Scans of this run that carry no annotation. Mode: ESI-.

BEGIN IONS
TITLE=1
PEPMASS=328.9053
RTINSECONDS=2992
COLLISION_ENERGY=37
98.950 3
126.905 100
254.818 1
END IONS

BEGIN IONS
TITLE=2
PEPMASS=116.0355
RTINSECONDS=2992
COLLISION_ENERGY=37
50.863 100
51.013 83
67.889 90
76.596 88
90.438 86
END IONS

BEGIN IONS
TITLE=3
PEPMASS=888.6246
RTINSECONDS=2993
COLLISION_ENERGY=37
50.861 55
52.602 55
56.588 56
58.277 65
63.249 51
72.124 100
72.127 57
91.550 63
93.648 56
119.571 49
120.460 53
136.298 64
221.674 60
561.534 61
574.290 76
627.574 65
END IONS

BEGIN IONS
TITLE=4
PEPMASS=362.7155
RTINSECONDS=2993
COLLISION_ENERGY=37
70.091 5
71.058 27
99.126 5
126.905 56
279.033 5
362.716 100
END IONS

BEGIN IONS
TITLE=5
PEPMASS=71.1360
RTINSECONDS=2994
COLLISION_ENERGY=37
71.014 100
END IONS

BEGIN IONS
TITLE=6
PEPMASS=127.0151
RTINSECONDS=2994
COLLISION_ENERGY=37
126.905 100
END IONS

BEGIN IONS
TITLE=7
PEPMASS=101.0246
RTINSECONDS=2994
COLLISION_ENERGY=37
84.951 100
END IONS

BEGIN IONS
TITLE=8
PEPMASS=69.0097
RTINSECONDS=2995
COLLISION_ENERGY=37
56.965 69
57.504 80
69.009 100
END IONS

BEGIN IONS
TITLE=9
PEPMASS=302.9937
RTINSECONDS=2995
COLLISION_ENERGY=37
51.236 6
56.986 6
60.581 6
63.799 7
71.793 6
112.875 6
126.905 100
185.246 8
243.647 7
END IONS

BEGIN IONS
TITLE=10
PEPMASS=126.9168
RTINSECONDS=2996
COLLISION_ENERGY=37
126.905 100
127.049 1
END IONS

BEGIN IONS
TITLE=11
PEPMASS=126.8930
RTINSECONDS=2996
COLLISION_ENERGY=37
126.905 100
127.051 1
END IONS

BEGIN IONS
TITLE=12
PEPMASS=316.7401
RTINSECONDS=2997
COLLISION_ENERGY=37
55.866 3
72.413 10
103.341 3
125.726 2
126.905 26
172.702 3
316.740 100
END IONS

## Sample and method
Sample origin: Mus musculus
Instrument: Thermo Q Exactive Plus Orbitrap
Run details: time: 60 min after glutamine; treatment: 5 mM glutamine resupply after glutamine-free medium; material: primary hepatocytes; genotype: wild type; chromatography: Other; HILICpak VT50 2D column (150 mm x 2.0 mm, 5 µm particle size, Shodex, Japan)
Study: GLS2KO vs WT mouse hepatocytes
Repository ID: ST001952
